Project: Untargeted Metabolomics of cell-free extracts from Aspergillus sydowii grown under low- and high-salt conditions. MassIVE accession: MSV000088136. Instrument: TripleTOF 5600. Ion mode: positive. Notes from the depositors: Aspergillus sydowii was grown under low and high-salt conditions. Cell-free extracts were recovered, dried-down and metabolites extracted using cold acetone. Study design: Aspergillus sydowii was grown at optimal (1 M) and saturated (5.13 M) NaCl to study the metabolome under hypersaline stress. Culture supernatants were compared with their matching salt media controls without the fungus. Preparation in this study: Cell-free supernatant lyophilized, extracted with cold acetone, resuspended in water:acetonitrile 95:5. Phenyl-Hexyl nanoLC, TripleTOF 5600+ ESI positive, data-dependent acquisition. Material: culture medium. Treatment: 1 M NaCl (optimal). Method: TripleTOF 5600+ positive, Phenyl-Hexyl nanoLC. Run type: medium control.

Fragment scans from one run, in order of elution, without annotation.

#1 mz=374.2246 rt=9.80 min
73.0480   0.051
86.0957   0.065
171.1157   0.037
199.1818   0.306
213.9694   0.053
219.0735   0.028
227.1774   0.238
253.9754   0.035
256.1119   0.059
261.1276   0.040
261.1436   0.103
261.1609   0.046
267.9959   0.095
269.0016   0.209
269.9943   0.358
270.0627   0.065
270.9760   0.041
271.0249   0.036
271.0390   0.104
284.0526   0.090
312.1262   0.028
316.0592   0.034
316.0815   0.083
328.1021   0.034
356.1427   0.047
357.0756   0.059
358.0714   1.000
374.2202   0.044

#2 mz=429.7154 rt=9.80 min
72.0807   0.017
86.0598   0.012
127.0805   0.023
141.0968   0.018
143.1167   0.020
158.0914   0.022
203.1023   0.052
260.1263   0.032
281.9977   0.034
327.1893   0.016
338.0583   0.039
338.0806   0.067
342.0044   0.025
349.9136   0.017
355.1653   0.013
366.1219   0.017
370.9471   0.013
384.0218   0.013
394.1273   0.209
394.1816   0.013
412.1377   0.032
412.1587   0.014
412.1808   0.014
412.2080   0.018
420.1671   0.018
420.7328   0.027
421.2079   0.025
429.7170   1.000

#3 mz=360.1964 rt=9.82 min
84.0823   0.226
86.0630   0.187
86.0973   0.395
129.1062   0.497
143.0811   0.188
143.1197   0.764
145.0456   0.526
199.1819   0.490
225.0201   0.235
231.1716   0.375
244.1035   0.263
244.1647   0.315
255.0720   0.233
255.0962   0.322
269.0473   0.221
270.0338   0.203
270.0724   0.276
272.0356   0.480
272.0478   0.407
272.2650   0.370
272.2833   0.629
273.0425   1.000
279.1544   0.281
283.1785   0.226
313.0464   0.278
314.0432   0.477
314.0777   0.357
350.6950   0.210

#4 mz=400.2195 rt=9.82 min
70.0665   0.068
72.0806   0.065
116.0709   0.330
129.0641   0.061
129.1024   0.240
157.1004   0.175
169.1020   0.059
171.1187   0.059
173.0918   1.000
173.1340   0.059
183.1145   0.152
183.1550   0.146
200.1413   0.102
214.1178   0.224
228.1339   0.109
229.1543   0.054
230.1061   0.198
240.1325   0.056
244.1319   0.752
257.1685   0.346
271.0263   0.089
272.1610   0.438
285.1606   0.744
294.0611   0.077
294.1808   0.062
344.1837   0.067
358.6714   0.068
382.2070   0.308

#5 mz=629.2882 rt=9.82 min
155.0778   0.161
189.0888   0.552
197.1293   0.259
226.1563   0.267
254.1463   0.324
272.1636   1.000
329.1738   0.185
329.1930   0.507
337.1866   0.644
340.1308   0.183
341.1116   0.249
358.1405   0.443
365.1675   0.149
365.1862   0.244
369.1827   0.164
422.2111   0.292
457.2439   0.622
471.2048   0.247
486.2174   0.156
497.2172   0.158
499.2232   0.159
526.2613   0.244
536.2393   0.197
536.2751   0.263
554.2242   0.251
554.2617   0.251
611.3032   0.176
629.2811   0.798

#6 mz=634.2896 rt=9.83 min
155.0820   0.038
171.0832   0.043
226.1286   0.142
247.1061   0.040
260.1260   0.331
304.1379   0.032
331.1475   0.033
370.1761   0.114
388.1855   0.375
408.2200   0.037
451.1866   0.079
451.2127   0.045
454.2059   0.059
465.2427   0.039
472.2068   0.033
478.2413   0.044
487.2103   0.034
529.2298   0.063
529.2498   0.035
535.2368   0.047
542.2307   0.101
554.5712   0.036
570.2841   0.140
598.2551   0.045
616.2736   0.038
616.3001   0.054
621.2441   0.068
634.2902   1.000

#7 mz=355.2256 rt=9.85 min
70.0669   0.058
73.0469   0.123
86.0984   0.061
110.0766   0.104
116.0713   0.116
129.0996   0.098
129.1115   0.059
145.0661   0.078
147.0813   0.136
175.1203   0.091
181.0992   0.104
197.1702   0.073
223.1503   0.064
240.1187   0.060
267.0006   1.000
267.0290   0.114
273.0412   0.081
281.0488   0.079
306.1826   0.105
306.6964   0.136
308.1274   0.106
309.1016   0.091
309.1225   0.061
329.1907   0.078
346.1630   0.064
346.7184   0.096
352.2043   0.162
355.2264   0.707

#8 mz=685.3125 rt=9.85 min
260.1217   0.029
426.1993   0.056
430.1930   0.125
527.2485   1.000
584.2659   0.031
592.2780   0.023
667.2924   0.024
667.3176   0.025
685.3157   0.370

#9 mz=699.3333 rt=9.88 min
244.1299   0.135
268.1285   0.028
301.1512   0.042
311.1776   0.035
339.1651   0.096
414.2005   1.000
438.2176   0.021
450.2042   0.025
456.2156   0.048
543.2414   0.087
624.3069   0.085
681.3179   0.042
681.3400   0.025
699.3380   0.743

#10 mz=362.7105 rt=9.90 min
70.0677   0.161
72.0827   0.586
129.1052   0.166
143.1182   0.996
145.0560   0.144
155.0810   0.169
171.0751   0.195
171.1137   0.976
228.1302   0.160
249.1476   1.000
255.1402   0.154
272.0482   0.246
272.1658   0.170
283.1442   0.145
305.1098   0.267
312.1115   0.223
312.1680   0.229
313.1879   0.188
317.0739   0.272
317.1148   0.230
318.1310   0.775
319.1347   0.237
329.1953   0.969
341.1862   0.178
345.1541   0.271
351.2213   0.236
354.1879   0.162
362.7084   0.746

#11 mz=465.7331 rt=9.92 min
70.0666   0.126
86.0598   0.077
128.0688   0.083
143.0867   0.160
143.1177   0.244
155.0826   0.075
171.0767   0.140
187.1100   0.197
214.1242   0.083
242.1215   0.094
260.1099   0.097
268.1544   0.088
300.1140   0.174
357.1583   0.101
357.1827   0.177
371.2162   0.077
386.2011   0.197
404.2162   0.423
414.1999   0.435
456.7294   0.114
465.7352   1.000

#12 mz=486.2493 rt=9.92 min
129.1009   0.121
141.0679   0.223
159.0759   0.453
171.0750   0.156
187.0738   0.229
189.0888   0.274
240.1457   0.144
242.1248   0.093
244.1351   0.125
245.1112   0.104
270.0291   0.175
288.1452   0.090
309.1250   0.175
313.1516   0.118
316.1046   0.189
369.0887   0.230
370.1871   0.115
371.2121   0.128
394.1179   0.132
394.1418   0.198
397.1361   0.133
414.2164   0.135
445.2483   0.421
446.2343   0.141
477.2207   0.087
480.2366   0.087
480.2722   0.146
486.2537   1.000

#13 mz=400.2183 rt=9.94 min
70.0697   0.044
72.0849   0.114
116.0750   0.026
116.0796   0.029
129.0988   0.044
129.1057   0.046
156.0717   0.029
157.0957   0.058
173.0924   1.000
183.1111   0.031
210.1228   0.059
214.1286   0.042
225.1797   0.052
227.1481   0.061
228.1150   0.026
228.1319   0.148
240.1505   0.045
244.1262   0.173
257.1568   0.065
257.1746   0.052
270.1237   0.048
271.0351   0.089
272.1632   0.228
284.1820   0.039
285.1545   0.467
286.1769   0.039
382.2049   0.262
400.2152   0.733

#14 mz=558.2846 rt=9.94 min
171.0786   0.131
188.1048   0.071
189.0901   0.034
203.0995   0.048
215.9748   0.047
228.1012   0.049
242.1165   0.414
259.1392   0.063
299.1241   0.087
313.9401   0.038
327.2089   0.301
342.1707   0.073
342.2037   0.063
355.1917   0.199
355.2088   0.108
370.1482   0.048
370.1714   0.268
381.2060   0.035
384.2258   0.056
430.2340   1.000
455.2661   0.114
483.2293   0.035
483.2569   0.185
510.2779   0.040
510.5946   0.053
540.2410   0.033
549.7614   0.067
558.2904   0.355

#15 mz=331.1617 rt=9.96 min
73.0305   0.144
85.0266   0.259
86.0615   0.404
86.0978   0.496
110.0706   0.236
113.0636   0.150
129.1014   0.287
143.1158   0.892
144.1199   0.202
156.0706   0.439
156.0834   0.176
169.1029   0.219
171.1087   0.607
175.1046   0.818
188.1213   0.174
188.1334   0.849
202.1198   0.180
213.0897   0.328
213.1066   0.308
239.0884   1.000
243.2314   0.175
271.2659   0.278
293.1461   0.193
295.1828   0.193
302.1190   0.391
313.1138   0.199
313.1814   0.846
331.1611   0.153

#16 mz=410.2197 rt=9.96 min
70.0670   0.480
86.0975   0.472
101.0709   0.511
129.0664   0.484
155.0821   0.327
201.1241   1.000
216.0958   0.434
226.1534   0.296
229.1199   0.745
244.1650   0.256
259.1103   0.317
293.1062   0.281
301.1962   0.313
311.1049   0.231
329.6564   0.238
348.1553   0.245
357.2033   0.434
372.2095   0.601
373.2247   0.317
392.1433   0.292
410.2231   0.697

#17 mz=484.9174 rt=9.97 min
70.0674   1.000
129.1110   0.868
143.1194   0.982
187.1114   0.991
189.0805   0.389
226.1083   0.425
242.1168   0.528
244.1102   0.663
244.1256   0.442
245.1038   0.354
245.1183   0.665
253.1395   0.360
284.1243   0.668
301.1472   0.393
315.0616   0.402
378.2224   0.440
382.6805   0.996
395.1351   0.900
403.7097   0.910
414.1846   0.461
414.2305   0.461
439.1542   0.474
449.0100   0.480
456.2288   0.484
456.7563   0.484
468.2235   0.367
471.2324   0.368

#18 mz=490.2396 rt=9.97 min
86.0619   0.023
171.0774   0.097
172.0799   0.074
173.0823   0.044
191.0951   0.032
205.0806   0.030
206.0848   0.029
207.0844   0.041
301.1301   0.031
302.1323   0.023
318.1302   0.354
319.1316   0.505
320.1357   1.000

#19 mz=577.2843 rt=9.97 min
86.0610   0.156
145.0591   0.304
171.0738   0.293
172.0835   0.441
188.0972   0.269
203.0914   0.120
214.1196   0.164
216.1331   0.165
242.1184   0.262
300.1193   0.146
301.1105   0.195
357.2260   0.159
361.0917   0.213
386.1964   0.275
437.1519   0.117
438.1559   0.998
440.2326   0.177
444.1799   0.236
461.2191   0.181
474.1188   0.794
506.7364   0.189
521.5671   0.192
523.1423   0.257
529.2647   1.000
529.5955   0.290
533.2164   0.130
559.2614   0.398
563.3013   0.532

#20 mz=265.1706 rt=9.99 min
70.0645   0.409
84.0818   0.195
84.9599   0.033
116.0709   1.000
129.0977   0.081
129.1115   0.282
159.0366   0.134
159.9765   0.314
167.1120   0.092
167.1275   0.046
171.1190   0.185
173.0129   0.718
173.0475   0.186
177.0616   0.141
177.0777   0.094
177.0955   0.141
190.9964   0.147
197.1602   0.348
216.7477   0.209
217.1124   0.052
219.0328   0.315
242.0965   0.165
247.1186   0.167
256.1667   0.340
265.1745   0.173

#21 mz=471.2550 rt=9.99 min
155.0808   0.066
169.0965   0.118
174.0940   0.047
187.1076   0.312
218.1218   0.037
226.1178   0.106
235.1119   0.046
244.1314   0.311
254.1389   0.093
283.1479   0.064
285.1439   0.077
297.1969   0.257
298.1484   0.035
315.1690   0.428
325.1873   0.227
343.1957   0.131
343.2068   0.037
343.2161   0.047
353.1540   0.085
354.2003   0.038
354.2363   0.086
356.2043   0.038
367.0566   0.039
372.1902   0.219
382.2062   0.153
453.2281   0.118
453.2509   0.086
471.2602   1.000

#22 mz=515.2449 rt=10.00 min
70.0641   0.042
127.0857   0.060
155.0822   0.121
171.0775   0.056
215.1394   0.662
226.1577   0.053
255.1151   0.073
260.1152   0.051
260.1306   0.067
261.1221   0.045
272.1643   0.449
301.1192   0.228
301.1514   0.079
323.1784   0.055
329.1755   0.073
343.1910   0.068
367.1674   0.048
416.1827   0.041
436.2027   0.074
449.2105   0.043
451.2132   0.140
469.2352   0.142
469.2760   0.044
479.2214   0.044
497.2323   0.212
497.2639   0.096
506.7540   0.046
515.2508   1.000

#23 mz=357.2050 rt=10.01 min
70.0662   0.257
86.0974   0.431
127.0834   0.226
129.1024   0.795
130.1040   0.229
130.1621   0.347
131.1198   0.373
133.0601   0.235
141.0642   0.358
147.0730   0.213
157.0973   0.283
171.0728   0.246
171.1126   0.513
183.1545   0.204
197.1383   0.211
242.1476   1.000
242.1601   0.439
268.9941   0.787
269.0069   0.267
270.0435   0.371
270.0718   0.330
271.0418   0.289
311.0530   0.221
311.0718   0.243
316.0662   0.468
325.1266   0.226
341.0248   0.208
357.2052   0.924

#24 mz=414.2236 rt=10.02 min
70.0658   0.421
86.0983   0.350
101.0703   0.333
129.0672   0.234
143.0811   0.355
143.1181   0.273
155.0798   0.342
171.0779   0.418
226.1564   0.413
229.1570   0.415
242.1556   0.391
244.1171   0.304
244.1307   1.000
244.1550   0.536
265.9365   0.224
283.1917   0.231
299.1686   0.277
301.1896   0.218
329.1781   0.456
331.1696   0.374
342.1948   0.380
372.2177   0.309
372.2362   0.243
396.2932   0.364

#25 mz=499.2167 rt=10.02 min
70.0668   0.099
157.0997   0.110
185.0895   0.101
238.1305   0.040
242.1173   0.048
244.0910   0.043
266.1127   0.135
307.1435   0.075
313.1554   0.134
325.1567   0.303
331.1612   0.346
335.1385   0.511
347.1335   0.125
353.1471   0.483
353.1837   0.065
364.1667   0.294
366.1795   0.112
371.2025   0.040
384.1834   0.121
392.1578   1.000
410.1657   0.291
410.2005   0.049
451.2010   0.073
463.2176   0.070
481.1966   0.211
481.2178   0.161
481.2437   0.045
499.2120   0.253

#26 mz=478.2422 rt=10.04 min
70.0694   0.173
175.1111   0.072
189.0809   0.090
189.0913   0.075
244.1105   0.068
263.1462   0.106
269.1234   0.108
272.1232   0.072
286.1365   0.092
351.6769   0.123
396.1470   0.087
399.7051   0.328
400.1678   0.066
400.1952   1.000
400.6992   0.066
402.2428   0.066
407.1441   0.132
407.1623   0.088
423.2222   0.068
424.2270   0.068
426.2126   0.090
428.7042   0.136
435.2250   0.091
460.2013   0.106
460.2381   0.070
472.2207   0.095
472.5694   0.095
478.2418   0.395

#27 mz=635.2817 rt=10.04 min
86.0617   0.028
143.0829   0.024
171.0738   0.047
189.0921   0.059
226.1207   0.021
260.1268   0.468
261.1345   0.068
295.0768   0.040
309.1239   0.023
318.1215   0.034
318.1382   0.070
352.1738   0.026
357.1358   0.086
415.1328   0.028
431.2262   0.025
451.1966   0.044
468.2236   0.072
469.2118   0.022
479.1812   0.039
515.2224   0.032
537.1559   0.023
538.2503   0.037
542.2855   0.062
543.2055   0.156
544.2290   0.032
564.2421   0.038
617.2949   0.035
635.2881   1.000

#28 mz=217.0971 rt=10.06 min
69.0723   0.075
71.0536   0.022
71.0880   0.023
89.0609   0.054
98.1027   0.022
111.0429   0.020
111.1176   0.426
129.0690   0.095
129.1291   0.190
147.0827   0.061
155.0715   0.098
158.9731   0.046
171.1129   1.000
173.0812   0.137
199.0931   0.039
199.1709   0.132

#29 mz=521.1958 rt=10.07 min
184.1699   0.061
281.0568   0.079
283.0519   0.047
283.0614   0.075
424.1841   0.051
432.1518   0.091
450.1646   1.000
477.2107   0.208
485.3601   0.975
485.4047   0.073
491.1678   0.044
503.1843   0.082
503.2370   0.072
512.2596   0.043
519.5752   0.056

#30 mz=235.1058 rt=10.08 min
71.0857   0.029
95.0916   0.100
120.0817   0.352
123.0515   0.085
132.9576   0.040
133.1039   0.041
142.9428   0.041
143.0023   0.041
144.0838   0.037
147.1178   0.042
158.9706   0.050
159.9788   0.132
160.9535   0.088
161.1348   0.050
161.9559   0.051
162.0945   0.159
165.1293   0.033
175.1487   0.102
175.1598   0.034
177.1610   0.142
179.1086   0.227
188.9905   0.186
189.0115   0.066
189.9840   0.146
207.1164   1.000
217.0943   0.100
217.1945   0.410
218.1180   0.038
